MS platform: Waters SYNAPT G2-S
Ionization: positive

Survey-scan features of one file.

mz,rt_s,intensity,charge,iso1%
172.977,272,8.8e2,-,-
479.280,272,5.9e2,-,-
213.923,272,5.4e2,-,-
143.982,272,4.2e2,-,-
124.087,272,2.9e2,-,-
141.959,276,1.5e3,-,-
143.960,276,4.0e2,-,-
164.921,276,3.1e2,-,-
367.826,276,2.9e2,-,-
310.937,276,2.8e2,-,-
212.883,276,2.1e2,-,-
113.940,276,2.1e2,-,-
157.084,280,1.1e3,-,-
291.856,280,4.9e2,-,-
331.884,280,3.9e2,-,-
385.837,280,2.9e2,-,-
127.979,280,2.7e2,-,-
174.128,280,2.6e2,-,-
114.972,284,1.3e3,-,-
220.112,284,4.4e2,-,-
275.889,284,3.0e2,-,-
169.933,284,2.9e2,-,-
313.882,284,2.8e2,-,-
280.098,284,1.8e2,-,-
109.970,284,1.5e2,-,-
167.917,288,2.2e3,-,-
273.167,288,6.1e2,-,-
279.864,288,5.4e2,-,-
136.922,288,4.7e2,-,-
246.894,288,3.9e2,-,-
292.857,288,3.2e2,-,-
119.958,288,2.6e2,-,-
195.930,288,2.2e2,-,-
118.968,288,1.5e2,-,-
181.933,291,1.4e3,-,-
156.891,291,1.2e3,-,-
270.889,291,5.7e2,-,-
177.128,291,4.8e2,-,-
225.911,291,3.4e2,-,-
183.931,291,3.2e2,-,-
221.163,291,3.1e2,-,-
144.984,291,3.0e2,-,-
288.918,291,2.4e2,-,-
317.853,291,2.3e2,-,-
104.955,291,1.9e2,-,-
149.907,296,6.8e2,-,-
111.969,296,6.7e2,-,-
247.893,296,5.1e2,-,-
213.890,296,5.0e2,-,-
250.955,296,3.7e2,-,-
357.842,296,3.5e2,-,-
185.886,296,3.2e2,-,-
105.964,296,2.5e2,-,-
219.895,296,2.3e2,-,-
139.964,296,2.0e2,-,-
149.927,296,1.6e2,-,-
218.928,300,2.2e3,-,-
142.966,300,1.3e3,-,-
223.907,300,6.5e2,-,-
335.183,300,5.2e2,-,-
177.949,300,3.9e2,-,-
381.080,300,3.9e2,-,-
196.886,300,3.8e2,-,-
185.927,300,3.6e2,-,-
220.115,300,3.3e2,-,-
258.886,300,3.2e2,-,-
251.897,300,2.9e2,-,-
367.829,300,2.4e2,-,-
201.072,300,1.4e2,-,-
126.972,304,1.8e3,-,-
229.142,304,1.3e3,-,-
243.885,304,4.8e2,-,-
166.959,304,3.9e2,-,-
251.906,304,3.1e2,-,-
174.938,304,2.8e2,-,-
125.973,304,2.5e2,-,-
131.969,304,2.1e2,-,-
100.933,304,1.9e2,-,-
149.954,304,1.6e2,-,-
161.097,308,1.0e3,-,-
241.884,308,6.0e2,-,-
301.072,308,5.4e2,-,-
133.065,308,4.2e2,-,-
173.931,308,3.9e2,-,-
159.956,308,3.6e2,-,-
177.902,308,3.4e2,-,-
206.949,308,3.3e2,-,-
193.132,308,3.2e2,-,-
207.099,308,3.1e2,-,-
782.273,308,2.8e2,-,-
216.933,308,2.7e2,-,-
156.964,308,2.4e2,-,-
545.282,308,2.3e2,-,-
101.957,308,2.1e2,-,-
128.971,308,2.1e2,-,-
116.962,308,1.8e2,-,-
309.866,308,1.5e2,-,-
138.990,312,8.0e2,-,-
405.246,312,6.3e2,-,-
245.879,312,2.7e2,-,-
282.224,312,2.6e2,-,-
145.931,312,2.3e2,-,-
133.976,312,2.2e2,-,-
348.885,312,1.6e2,-,-
296.904,312,1.5e2,-,-
154.967,312,1.4e2,-,-
245.895,316,2.7e3,-,-
125.987,316,6.7e2,-,-
237.937,316,5.5e2,-,-
523.304,316,5.3e2,-,-
138.967,316,4.9e2,-,-
114.964,316,4.5e2,-,-
219.930,316,3.7e2,-,-
210.930,316,3.6e2,-,-
262.858,316,2.9e2,-,-
308.866,316,2.5e2,-,-
193.951,316,2.3e2,-,-
385.845,316,2.1e2,-,-
252.896,316,2.0e2,-,-
142.990,316,2.0e2,-,-
110.009,316,1.8e2,-,-
409.804,316,1.4e2,-,-
290.858,319,1.9e3,-,-
196.911,319,7.1e2,-,-
222.960,319,5.8e2,-,-
124.956,319,5.5e2,-,-
288.923,319,3.8e2,-,-
287.918,319,3.1e2,-,-
263.902,319,2.6e2,-,-
127.980,319,2.5e2,-,-
210.940,319,2.5e2,-,-
145.955,319,2.2e2,-,-
142.967,324,9.1e2,-,-
131.951,324,7.5e2,-,-
193.917,324,5.7e2,-,-
136.932,324,5.7e2,-,-
270.889,324,5.0e2,-,-
251.901,324,4.2e2,-,-
310.934,324,2.6e2,-,-
287.913,324,2.1e2,-,-
150.915,328,7.1e2,-,-
307.860,328,5.6e2,-,-
188.938,328,5.3e2,-,-
269.917,328,4.6e2,-,-
266.915,328,4.3e2,-,-
133.913,328,3.0e2,-,-
144.994,328,2.4e2,-,-
288.864,328,2.4e2,-,-
201.887,332,5.6e2,-,-
419.227,332,4.1e2,-,-
199.942,332,2.3e2,-,-
115.965,336,2.5e3,-,-
192.930,336,4.3e2,-,-
185.929,336,2.1e2,-,-
158.962,340,1.5e3,-,-
309.938,340,1.1e3,-,-
270.908,340,6.2e2,-,-
102.955,340,4.8e2,-,-
100.511,340,3.6e2,-,-
449.273,344,9.7e2,-,-
179.063,344,4.1e2,-,-
331.208,347,1.5e3,-,-
141.984,352,1.7e3,-,-
849.576,420,2.4e3,-,-
195.912,420,1.7e3,-,-
848.866,424,2.8e3,-,-
799.458,424,2.8e3,-,-
823.027,429,2.3e3,-,-
821.232,429,1.1e3,-,-
277.140,436,2.3e3,-,-
413.265,436,2.0e3,-,-
117.960,436,1.8e3,-,-
847.564,436,1.2e3,-,-
462.780,441,2.6e3,-,-
822.973,444,1.6e3,-,-
601.867,449,3.4e3,-,-
848.303,449,2.0e3,-,-
848.550,449,1.6e3,-,-
799.571,449,1.5e3,-,-
271.187,458,2.7e3,-,-
184.886,458,1.5e3,-,-
217.104,474,1.3e3,-,-
747.462,478,2.7e3,-,-
613.366,482,2.8e3,-,-
670.425,482,2.6e3,-,-
118.087,482,2.1e3,-,-
692.946,482,1.2e3,-,-
721.460,487,3.0e3,-,-
557.685,491,3.4e3,-,-
274.176,499,2.9e3,-,-
672.411,499,2.4e3,-,-
252.163,503,3.0e3,-,-
303.196,508,3.0e3,-,-
821.544,517,3.0e3,-,-
777.517,521,3.3e3,-,-
266.179,521,3.0e3,-,-
230.150,524,3.2e3,-,-
810.715,619,3.1e3,-,-
770.878,644,3.2e3,-,-
709.274,644,3.2e3,-,-
774.309,644,2.7e3,-,-
703.640,648,2.9e3,-,-
756.897,648,2.8e3,-,-
750.489,652,3.3e3,-,-
770.087,652,2.7e3,-,-
748.140,652,2.7e3,-,-
753.070,657,3.4e3,-,-
718.280,657,3.2e3,-,-
723.855,657,3.2e3,-,-
722.455,657,3.1e3,-,-
824.535,657,3.1e3,-,-
758.680,657,3.1e3,-,-
740.970,657,3.0e3,-,-
709.110,657,3.0e3,-,-
739.296,657,3.0e3,-,-
693.939,660,3.3e3,-,-
701.452,660,2.5e3,-,-
631.397,660,2.4e3,-,-
669.754,660,2.4e3,3,111
735.262,665,3.4e3,-,-
839.537,665,3.3e3,-,-
782.089,665,3.0e3,-,-
703.431,665,3.0e3,-,-
749.467,665,3.0e3,-,-
736.474,665,2.9e3,-,-
750.801,665,2.9e3,-,-
734.667,665,2.9e3,-,-
714.850,665,2.9e3,-,-
710.657,665,2.9e3,-,-
759.494,665,2.8e3,-,-
731.473,665,2.6e3,-,-
828.716,669,2.2e3,-,-
761.286,673,3.4e3,-,-
650.405,673,3.1e3,-,-
736.288,673,3.0e3,-,-
722.271,673,3.0e3,-,-
745.966,673,2.3e3,-,-
745.797,673,1.8e3,-,-
655.404,673,1.8e3,-,-
751.685,677,2.7e3,-,-
684.442,677,2.6e3,-,-
753.486,677,2.4e3,-,-
714.273,677,2.3e3,-,-
716.660,677,2.1e3,-,-
685.240,681,3.2e3,-,-
714.107,681,2.9e3,-,-
672.257,681,2.7e3,-,-
786.498,681,2.5e3,-,-
718.047,681,2.2e3,-,-
667.912,681,2.1e3,-,-
719.111,681,1.8e3,-,-
670.428,686,2.6e3,-,-
681.425,686,2.2e3,-,-
703.940,686,2.1e3,-,-
699.597,686,2.0e3,-,-
748.464,686,2.0e3,-,-
780.512,686,1.8e3,-,-
726.640,689,2.4e3,-,-
735.630,689,2.2e3,-,-
733.623,689,1.7e3,-,-
776.488,694,3.3e3,-,-
700.447,694,2.9e3,-,-
719.469,694,2.8e3,-,-
800.525,694,2.6e3,-,-
783.490,694,2.4e3,-,-
688.435,694,2.4e3,-,-
828.523,694,2.3e3,-,-
745.460,694,2.3e3,-,-
765.492,694,2.3e3,-,-
698.608,694,2.0e3,-,-
719.798,694,1.7e3,-,-
706.463,698,2.8e3,-,-
653.417,698,2.7e3,-,-
723.448,698,2.5e3,-,-
746.486,698,2.5e3,-,-
787.496,698,2.4e3,-,-
717.458,698,2.4e3,-,-
719.449,698,2.4e3,-,-
640.404,698,2.0e3,-,-
774.489,698,2.0e3,-,-
694.597,698,1.9e3,-,-
789.503,701,2.5e3,-,-
739.967,701,2.1e3,-,-
747.481,701,2.0e3,-,-
696.454,701,1.9e3,-,-
791.498,701,1.9e3,-,-
762.499,706,2.7e3,-,-
690.436,706,2.7e3,-,-
684.594,706,2.3e3,-,-
687.426,706,2.2e3,-,-
773.489,706,1.8e3,-,-
715.456,710,3.4e3,-,-
730.959,710,2.2e3,-,-
823.522,710,2.1e3,-,-
836.529,710,2.0e3,-,-
753.473,710,1.9e3,-,-
777.495,710,1.6e3,-,-
786.508,715,2.2e3,-,-
705.441,715,2.2e3,-,-
716.443,715,1.9e3,-,-
809.518,715,1.7e3,-,-
760.301,715,1.5e3,-,-
740.800,715,1.4e3,-,-
693.440,718,2.8e3,-,-
703.441,718,1.9e3,-,-
706.448,718,1.8e3,-,-
717.952,718,1.7e3,3,118
788.507,718,1.6e3,-,-
731.269,718,1.2e3,-,-
740.473,723,3.0e3,-,-
778.495,723,1.9e3,-,-
721.473,723,1.8e3,-,-
748.492,723,1.7e3,-,-
672.427,723,1.7e3,-,-
681.425,723,1.4e3,-,-
765.505,723,1.2e3,-,-
743.658,723,1.2e3,-,-
693.278,723,1.1e3,-,-
748.472,727,2.6e3,-,-
723.459,727,2.1e3,-,-
718.785,727,2.1e3,-,-
765.477,727,1.9e3,-,-
763.475,727,1.7e3,-,-
682.438,727,1.4e3,-,-
732.477,727,1.3e3,-,-
751.488,730,2.3e3,-,-
768.488,730,2.2e3,-,-
752.483,730,2.0e3,-,-
710.455,730,1.8e3,-,-
671.424,730,1.8e3,-,-
719.129,730,1.0e3,-,-
694.450,735,1.9e3,-,-
683.431,735,1.2e3,-,-
770.485,739,1.8e3,-,-
696.442,739,1.7e3,-,-
707.946,739,1.5e3,-,-
742.481,739,1.5e3,-,-
729.891,739,1.4e3,-,-
698.437,743,1.7e3,-,-
709.463,743,1.6e3,-,-
696.598,743,1.5e3,-,-
780.503,743,1.3e3,-,-
797.515,747,1.7e3,-,-
778.506,747,1.6e3,-,-
737.458,752,1.7e3,-,-
791.512,752,1.3e3,-,-
741.806,752,1.3e3,-,-
733.970,752,1.2e3,-,-
783.499,755,2.5e3,-,-
741.967,755,1.9e3,-,-
767.496,759,1.5e3,-,-
729.321,759,1.3e3,-,-
727.639,759,9.7e2,-,-
462.861,759,9.4e2,-,-
684.421,759,9.2e2,-,-
173.079,764,1.9e3,-,-
774.495,764,1.3e3,-,-
757.053,764,9.9e2,-,-
753.354,767,1.5e3,-,-
171.100,772,1.0e3,-,-
737.473,776,1.7e3,-,-
776.502,776,1.5e3,-,-
744.487,776,1.4e3,-,-
733.472,780,2.2e3,-,-
769.494,780,2.1e3,-,-
747.482,780,1.6e3,-,-
816.517,780,1.2e3,-,-
171.149,780,1.2e3,-,-
736.473,780,1.2e3,-,-
179.064,780,1.1e3,-,-
138.103,780,8.3e2,-,-
279.094,784,1.4e3,-,-
229.141,801,3.3e3,-,-
217.105,801,2.9e3,-,-
740.570,801,2.0e3,-,-
774.482,801,1.9e3,-,-
735.132,801,1.6e3,-,-
714.698,801,1.3e3,-,-
750.968,804,2.8e3,-,-
109.970,813,3.3e3,-,-
138.972,813,2.5e3,-,-
115.980,813,1.9e3,-,-
133.064,813,1.4e3,-,-
111.969,817,3.2e3,-,-
133.928,817,1.2e3,-,-
154.990,817,7.5e2,-,-
242.882,821,1.3e3,-,-
273.857,821,1.1e3,-,-
239.888,821,9.6e2,-,-
131.930,825,3.2e3,-,-
116.975,825,1.2e3,-,-
293.855,825,5.1e2,-,-
149.955,830,6.7e2,-,-
212.881,830,4.4e2,-,-
192.922,830,4.2e2,-,-
329.809,830,3.1e2,-,-
336.825,830,2.8e2,-,-
258.886,833,2.1e3,-,-
217.860,833,1.6e3,-,-
295.837,833,7.9e2,-,-
